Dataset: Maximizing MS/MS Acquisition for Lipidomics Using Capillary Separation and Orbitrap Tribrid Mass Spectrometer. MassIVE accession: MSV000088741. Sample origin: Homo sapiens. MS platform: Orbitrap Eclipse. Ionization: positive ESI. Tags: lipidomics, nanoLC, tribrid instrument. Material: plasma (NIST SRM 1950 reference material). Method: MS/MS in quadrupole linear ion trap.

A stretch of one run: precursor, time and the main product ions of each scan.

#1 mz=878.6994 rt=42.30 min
81.027 125
95.084 188
109.118 129
184.082 999
576.555 173
577.606 645
578.529 634
579.525 733
580.621 610
581.596 368
602.623 102
603.635 481
604.571 535
605.539 587

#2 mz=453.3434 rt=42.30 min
69.047 65
70.924 76
95.017 95
100.083 74
209.208 220
210.261 309
226.082 72
228.205 75
336.289 164
369.197 88
411.163 67
417.346 89
435.330 999
435.865 149

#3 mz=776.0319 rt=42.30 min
130.125 359
471.796 999
486.109 342
486.940 437
512.939 430
513.891 910
517.890 451
527.909 326
545.882 368
556.037 319
567.055 687
581.957 580
609.144 562
719.122 580

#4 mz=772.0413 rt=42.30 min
149.007 393
167.020 241
183.999 425
221.034 767
225.145 591
239.041 999
295.029 399
299.134 728
355.140 181
369.145 549
480.020 126
538.737 130
601.984 161
712.117 138

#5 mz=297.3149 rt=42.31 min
54.918 273
57.003 360
68.984 153
71.054 130
73.037 227
83.069 133
90.986 264
93.029 138
97.075 125
225.029 375
226.061 122
227.030 999
229.056 197
280.877 155

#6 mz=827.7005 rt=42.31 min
184.120 999
523.533 52
549.441 77
568.619 41
571.555 177
577.502 44

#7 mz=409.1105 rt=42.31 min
57.035 114
69.030 112
97.067 168
100.994 133
102.010 122
202.198 134
206.978 118
228.976 999
270.863 385
271.211 147
349.108 198
356.695 194
380.906 115
392.314 128

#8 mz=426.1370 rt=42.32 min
71.025 201
85.117 129
101.062 304
202.121 177
228.943 405
271.077 363
285.080 155
349.026 150
355.957 759
356.321 184
356.814 179
383.826 999
408.409 201
409.223 209

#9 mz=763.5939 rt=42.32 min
184.047 999
185.065 311
186.111 183
187.202 54
286.276 57
746.269 50

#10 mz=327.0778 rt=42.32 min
56.922 125
70.965 78
73.063 112
91.051 113
98.936 259
111.013 103
154.090 113
221.102 947
225.023 484
226.848 77
233.079 64
233.900 78
239.062 999
244.036 76

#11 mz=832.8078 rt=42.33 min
86.116 140
150.993 77
184.087 999
299.157 96
300.068 70
524.583 112
525.518 189
526.638 76
551.223 88
571.593 135
572.652 535
573.604 616
649.613 538
773.492 169

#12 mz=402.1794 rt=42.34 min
99.052 951
100.069 371
149.000 189
171.102 307
221.113 280
222.132 535
225.042 996
226.103 895
239.032 568
240.079 722
295.091 236
296.063 999
300.053 443
314.119 331

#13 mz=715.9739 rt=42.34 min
356.834 346
384.749 919
398.954 127
399.698 183
426.730 999
468.898 693
483.822 302
510.939 879
514.757 469
542.877 499
564.951 136
578.956 547
591.973 319
605.952 516

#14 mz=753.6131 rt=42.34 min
184.089 999
185.018 296
186.115 97
570.547 160

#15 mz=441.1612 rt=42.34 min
99.038 999
159.009 102
265.214 47
352.114 294
356.947 82
370.723 121
381.207 106
398.939 53

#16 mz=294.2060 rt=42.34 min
56.987 291
124.023 54
157.015 64
161.091 286
165.086 165
171.082 135
175.141 67
179.042 61
182.185 69
193.057 46
203.032 354
221.150 999
238.025 59
276.894 45

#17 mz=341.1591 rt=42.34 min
54.955 126
56.973 162
68.960 51
71.009 149
72.993 999
74.982 49
83.120 57
85.008 72
91.047 992
95.061 117
97.119 54
99.000 744
324.746 188
325.097 249

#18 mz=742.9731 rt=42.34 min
184.052 999
355.749 151
454.050 216
495.984 171
496.483 244
509.929 153
510.790 191
511.105 157
537.750 155
538.130 172
546.967 220
619.913 300
701.022 189
724.658 153

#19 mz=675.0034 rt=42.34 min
353.819 356
381.765 556
423.741 400
424.086 124
438.652 283
439.815 186
465.943 635
466.805 122
480.843 293
506.960 92
507.924 567
522.963 540
549.918 999
582.007 165

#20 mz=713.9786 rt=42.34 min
382.714 472
383.113 240
424.846 999
439.896 246
466.726 340
467.027 283
482.229 249
508.872 788
509.248 219
513.082 285
540.958 322
577.040 446
589.975 205
604.028 331

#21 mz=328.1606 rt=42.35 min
57.034 108
73.009 119
91.030 105
95.031 47
98.854 156
109.078 44
110.904 46
154.097 81
215.934 63
221.086 758
224.936 214
234.152 62
239.043 999
275.165 46

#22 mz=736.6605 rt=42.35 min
74.046 46
88.086 999
184.054 342
185.054 100
384.819 63
426.772 62
449.343 50
468.853 47
495.290 56
510.860 46
551.342 59
607.487 110
659.098 142
663.491 56

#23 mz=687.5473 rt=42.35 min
135.145 621
175.171 664
189.177 681
213.065 692
227.154 833
231.189 674
241.049 653
243.143 720
369.383 752
369.737 875
483.559 808
527.260 612
653.350 999
670.701 664

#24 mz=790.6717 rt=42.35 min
88.051 196
142.005 999
184.043 561
185.079 114
186.098 67

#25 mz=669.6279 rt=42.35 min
95.105 90
135.105 94
147.043 81
148.152 96
149.051 95
161.093 103
162.013 111
163.163 80
244.252 102
274.294 83
369.338 211
370.378 862
371.428 999
372.459 423

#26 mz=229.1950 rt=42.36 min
54.964 85
68.963 141
83.097 50
88.045 109
95.108 62
100.046 999
105.070 48
114.060 150
132.992 60
135.030 42
147.026 66
151.020 70
159.095 59
173.032 57

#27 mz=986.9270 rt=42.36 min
82.978 386
85.025 361
96.865 299
103.009 604
109.080 500
111.104 380
130.055 358
189.171 562
287.226 603
353.226 371
369.359 999
603.625 307
948.630 327
968.892 316

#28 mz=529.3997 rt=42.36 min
103.131 95
104.030 662
184.047 999
511.327 150
511.704 46

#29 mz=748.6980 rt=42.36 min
74.092 175
83.055 81
90.957 68
100.136 999
146.975 66
184.108 936
184.931 115
385.095 45
385.427 103
436.142 49
442.046 43
506.598 49
624.531 190
671.387 42

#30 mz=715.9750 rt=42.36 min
384.710 278
385.746 582
426.860 316
427.932 677
441.798 228
442.820 315
469.861 673
484.829 305
511.953 999
515.939 345
543.943 360
579.974 629
592.996 311
606.924 368

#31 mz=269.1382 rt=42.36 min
44.943 45
45.981 48
54.996 359
70.888 149
80.887 66
83.044 113
98.064 47
99.063 999
100.076 565
133.045 45
158.010 199
163.069 40
196.041 66
228.042 118

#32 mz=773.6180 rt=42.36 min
125.066 153
184.016 999
185.064 95
382.744 110
424.855 102
466.781 83
481.759 73
508.962 155
509.353 89
512.854 140
540.860 85
550.974 55
576.911 81
713.981 156

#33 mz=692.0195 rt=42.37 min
369.320 165
369.686 254
370.323 756
370.788 176
423.834 263
438.942 181
465.901 149
466.367 133
466.816 195
508.037 426
522.899 349
550.036 999
555.190 160
582.017 154

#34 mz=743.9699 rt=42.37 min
184.101 135
384.723 229
412.756 464
427.716 406
454.752 471
469.897 309
483.781 134
496.811 566
511.947 999
525.853 206
538.880 991
539.509 136
578.984 209
620.917 908

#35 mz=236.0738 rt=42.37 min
55.992 104
56.970 483
57.951 177
77.096 99
95.041 500
102.104 139
104.054 188
105.022 63
123.018 60
133.059 100
141.041 605
178.992 225
180.135 387
219.018 999

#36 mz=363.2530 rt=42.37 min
57.039 490
81.015 48
123.019 70
148.962 999
194.860 43
202.160 76
250.904 83
251.239 66
306.936 51
345.187 69

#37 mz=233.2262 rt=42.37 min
56.985 999
68.992 631
81.075 508
93.032 774
95.029 802
105.057 426
107.097 922
109.052 556
121.011 772
134.972 491
149.110 667
163.105 487
177.112 597
215.072 338

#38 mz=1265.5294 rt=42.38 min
95.011 360
105.041 529
119.044 375
135.161 396
147.095 774
161.197 635
356.782 999
369.352 997
596.873 692
614.912 458
639.057 671
699.263 719
701.069 452
743.110 348

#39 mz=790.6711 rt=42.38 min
141.961 124
143.056 48
184.125 999
264.303 70
314.363 109
315.235 121
547.762 53
651.523 62
775.451 68

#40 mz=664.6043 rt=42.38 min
369.414 325
414.969 87
440.245 152
456.704 204
495.266 260
496.338 999
498.876 196
513.833 252
527.959 65
540.985 246
551.421 165
552.381 827
608.407 413
622.879 175

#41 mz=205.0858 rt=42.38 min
81.030 289
88.077 364
122.117 438
123.107 309
123.931 279
132.937 579
136.072 316
146.170 332
149.019 476
150.099 999
160.027 416
164.003 384
177.790 463
191.089 533

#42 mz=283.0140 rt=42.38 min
54.966 104
88.055 378
142.071 999

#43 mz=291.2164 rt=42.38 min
56.958 518
58.993 231
69.044 286
81.026 270
95.084 268
105.055 315
108.979 311
120.967 999
123.023 277
151.144 232
197.241 291
245.135 234
249.082 293
273.031 225

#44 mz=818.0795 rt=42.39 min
184.061 999
185.033 201
186.181 69
196.922 78
299.173 155
359.133 79
426.736 96
428.967 70
442.531 94
510.766 82
526.028 76
537.027 101
553.110 165
782.188 80

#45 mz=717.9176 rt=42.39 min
184.093 999
384.713 119
401.039 123
401.798 112
429.765 151
442.750 131
470.943 150
486.144 149
486.699 126
513.836 168
525.016 132
594.996 127
616.825 109
659.002 154

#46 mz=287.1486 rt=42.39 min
56.936 490
68.975 604
81.090 839
83.047 400
105.061 380
106.998 546
109.046 664
119.014 407
121.053 560
133.118 825
135.105 999
147.070 891
161.043 938
175.068 916

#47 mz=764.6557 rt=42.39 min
86.092 73
102.092 999
142.163 217
146.953 71
184.113 769
185.026 201
186.041 176
194.770 109
381.282 75
495.042 89
507.965 75
551.328 135
623.507 639
705.425 114

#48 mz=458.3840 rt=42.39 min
71.034 123
88.100 288
121.013 170
127.116 999
139.106 164
153.022 128
180.965 255
185.143 165
199.118 398
202.023 179
203.095 514
308.287 959
311.914 109
315.342 140

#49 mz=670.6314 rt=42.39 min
68.912 106
71.052 137
96.992 111
102.133 112
109.082 138
110.151 338
136.122 93
203.076 95
220.258 137
311.846 135
370.313 406
371.362 964
372.435 999
652.460 134

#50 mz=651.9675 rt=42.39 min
383.685 152
398.865 113
399.683 68
425.826 420
440.877 116
467.905 514
482.780 98
483.143 68
510.004 809
524.955 526
551.999 999
583.869 306
633.586 67
634.003 73

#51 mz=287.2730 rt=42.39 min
56.948 357
69.020 563
80.966 440
93.094 430
105.098 505
107.121 418
109.110 836
111.113 439
119.055 375
133.119 651
135.073 999
147.146 934
161.151 794
175.183 980

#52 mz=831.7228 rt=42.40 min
151.108 503
283.186 180
287.162 177
299.108 199
301.208 302
415.413 316
523.477 141
524.454 332
525.521 366
552.473 130
565.466 298
570.642 223
571.625 814
572.673 999

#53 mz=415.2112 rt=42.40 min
56.977 43
73.064 99
74.074 49
90.976 105
119.125 999
120.094 620
128.977 54
133.092 46
344.895 42
345.852 67

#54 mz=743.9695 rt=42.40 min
184.128 506
286.328 999
414.756 280
429.784 214
456.747 223
470.744 144
471.956 183
499.010 169
513.690 231
524.408 112
540.033 121
540.905 967
621.884 177
622.665 510

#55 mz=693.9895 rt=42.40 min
95.085 63
109.085 84
135.120 110
146.978 167
161.106 184
175.120 83
243.251 86
369.380 741
370.081 78
370.445 999
468.062 66
509.993 106
524.884 61
551.929 178

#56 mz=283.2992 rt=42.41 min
54.922 113
88.074 384
142.102 999

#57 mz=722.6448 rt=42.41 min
74.044 999
75.038 259
83.981 81
102.118 176
163.036 119
266.320 85
335.244 93
361.194 541
364.250 172
428.202 99
567.443 88
600.459 102
617.852 136
706.550 135

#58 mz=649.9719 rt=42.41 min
80.976 289
95.026 160
135.118 109
264.277 125
361.326 238
373.392 239
381.714 146
399.978 155
465.772 170
480.920 146
507.853 360
522.789 146
550.091 999
582.082 273

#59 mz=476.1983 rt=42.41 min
142.179 999
149.062 403
167.078 499
222.034 500
223.106 376
225.900 431
227.054 359
239.073 356
240.131 526
241.037 566
284.715 606
298.063 576
302.105 579
356.203 504

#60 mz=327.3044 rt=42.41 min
57.050 166
71.105 82
95.058 125
99.035 999
109.103 86
145.074 88
153.088 205
159.098 98
175.047 133
215.072 160
229.079 89
232.973 412
250.928 182
309.188 105

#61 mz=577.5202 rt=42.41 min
67.015 359
69.021 396
71.040 511
81.046 743
83.086 656
85.075 392
95.109 999
109.119 654
110.143 198
121.130 329
135.061 290
239.211 356
265.311 373
266.259 282

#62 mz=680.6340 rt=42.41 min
309.089 65
369.329 167
388.944 68
430.825 84
472.948 121
495.281 682
514.885 67
529.883 100
551.372 999
556.801 178
607.347 820
620.911 84
662.582 382
663.480 519

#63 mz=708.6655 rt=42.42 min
149.082 453
184.091 999
223.075 385
262.977 445
276.299 363
356.951 326
412.293 324
466.723 350
495.456 585
521.719 340
607.395 328
614.074 618
637.386 334
673.736 384

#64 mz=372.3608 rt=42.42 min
57.078 237
72.989 429
91.021 434
101.049 521
102.062 254
111.094 933
112.028 351
129.027 999
130.078 443
147.098 459
148.044 346
285.113 244
285.968 624
358.769 516

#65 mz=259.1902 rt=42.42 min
54.939 209
69.087 243
80.959 301
93.006 212
95.075 468
105.110 551
107.092 260
121.111 266
123.110 213
133.130 764
147.060 999
161.095 416
189.176 195
203.130 238

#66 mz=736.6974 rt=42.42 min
74.070 121
183.988 999
184.781 196
185.154 159
228.935 122
384.929 156
449.350 150
511.048 265
551.539 183
607.565 196
612.463 139
619.995 160
658.973 262
718.818 167

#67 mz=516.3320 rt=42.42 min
85.084 55
102.076 999
119.029 238
135.155 57
281.200 42
327.187 40
355.187 163

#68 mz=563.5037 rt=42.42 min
66.923 36
69.020 112
71.059 72
81.086 130
83.109 114
85.027 65
95.113 177
97.108 116
111.142 75
123.145 70
135.070 69
151.112 36
265.153 101
563.496 999

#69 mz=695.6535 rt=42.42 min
135.139 225
147.153 182
148.107 170
161.048 215
162.016 112
327.189 514
369.403 357
370.398 999
371.376 972
372.325 280
469.705 109
511.882 271
526.881 280
553.842 360

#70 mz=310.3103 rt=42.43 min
56.993 521
58.913 681
59.929 145
69.025 215
70.986 179
83.114 138
85.076 150
95.048 190
97.048 330
101.085 999
109.022 174
149.104 210
265.190 203
310.312 937

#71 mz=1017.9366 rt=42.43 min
83.070 138
89.109 128
111.085 138
135.095 318
147.075 275
148.112 212
149.052 177
175.185 211
233.206 188
248.178 174
257.124 162
369.260 480
370.387 999
371.387 294

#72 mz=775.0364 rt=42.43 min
100.026 223
183.964 174
314.328 619
315.387 999
383.789 285
425.765 392
467.885 445
482.864 200
509.928 514
513.878 323
542.041 266
577.966 311
605.165 272
715.019 411

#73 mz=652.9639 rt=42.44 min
385.806 345
400.494 147
400.838 116
427.661 129
428.067 237
442.792 223
469.773 459
470.163 132
484.946 169
511.884 693
526.956 504
553.987 999
585.822 203
586.263 97

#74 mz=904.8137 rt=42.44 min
74.054 539
81.022 213
184.104 235
579.540 154
580.526 197
602.480 290
603.557 717
604.640 621
605.571 999
606.490 256
607.500 390
627.683 255
630.720 168
904.813 557

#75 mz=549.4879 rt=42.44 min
67.076 411
69.012 582
71.067 673
81.032 999
83.043 872
97.096 595
109.063 828
111.116 496
121.059 712
123.083 479
135.155 545
219.149 439
239.242 453
313.283 603

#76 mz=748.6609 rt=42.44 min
74.037 999
100.140 354
184.053 503
185.019 55
385.410 105
624.544 48

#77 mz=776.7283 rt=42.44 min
85.054 94
102.134 999
147.039 144
183.956 332
385.210 93
426.664 109
469.802 115
511.846 205
515.786 143
543.929 117
593.468 153
607.050 87
717.042 163
717.615 140

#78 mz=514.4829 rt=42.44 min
88.053 999
100.117 76
119.127 55
357.030 52
384.691 252
385.086 109
398.422 74
399.691 56
426.662 87

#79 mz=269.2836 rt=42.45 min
54.986 367
56.945 103
69.048 85
81.004 46
82.983 51
95.087 40
97.066 54
99.039 999
213.098 41

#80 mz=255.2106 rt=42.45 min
54.946 404
56.956 999
69.031 914
71.028 386
81.093 404
83.041 592
95.075 453
97.098 630
121.006 389
145.061 375
147.096 486
171.023 366
199.068 735
237.037 348

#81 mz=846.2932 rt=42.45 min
148.998 467
167.025 230
184.167 402
220.958 971
225.020 782
239.058 999
295.182 844
299.085 597
312.915 170
369.070 525
547.407 351
549.556 711
573.527 361
575.461 269

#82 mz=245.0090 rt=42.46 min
54.969 673
81.032 367
83.032 553
95.064 350
99.032 633
119.055 999
133.036 462
135.156 402
144.991 599
147.095 546
160.925 959
162.938 757
189.141 363
216.963 547

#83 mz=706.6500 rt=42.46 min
184.048 999
185.102 141
186.071 89
369.365 45

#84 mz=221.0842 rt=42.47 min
56.945 51
73.083 217
75.017 90
91.022 183
93.011 90
148.975 999
177.054 46
209.019 84

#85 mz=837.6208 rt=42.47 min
81.070 104
95.038 122
123.118 94
184.053 608
537.583 553
538.582 886
549.599 100
550.577 239
563.495 477
564.527 999
566.558 118
577.608 289
578.586 679
654.614 88

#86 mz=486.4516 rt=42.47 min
58.907 101
59.943 999
87.989 172
102.093 279
123.021 75
202.042 64
223.204 59
357.960 65
358.872 161
374.697 165
401.662 94
402.862 110
403.223 65
444.822 86

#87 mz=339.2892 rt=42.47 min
54.960 452
56.994 941
69.071 807
71.070 669
80.985 527
83.046 952
85.087 365
97.111 999
109.034 394
111.029 477
135.061 362
283.113 687
304.289 610
322.277 555

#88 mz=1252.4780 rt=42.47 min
356.789 211
357.650 200
399.662 222
413.480 189
454.838 187
469.406 210
496.982 474
511.754 299
512.787 404
525.837 212
539.852 326
598.040 230
620.925 999
621.976 329

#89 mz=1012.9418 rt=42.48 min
102.028 711
134.964 352
138.879 470
173.094 684
263.248 343
338.789 632
363.140 440
369.295 999
369.782 724
501.435 399
580.399 383
710.605 350
796.925 577
967.035 343

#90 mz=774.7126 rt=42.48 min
86.050 57
100.058 124
124.975 54
184.110 999
185.074 89
314.339 790
425.748 69
509.997 80
541.987 50
577.965 43
715.052 49
774.709 95

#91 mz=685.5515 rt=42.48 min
184.026 83
225.122 76
284.269 53
356.049 47
358.947 73
360.025 97
429.926 53
570.569 999
571.103 74
667.611 47
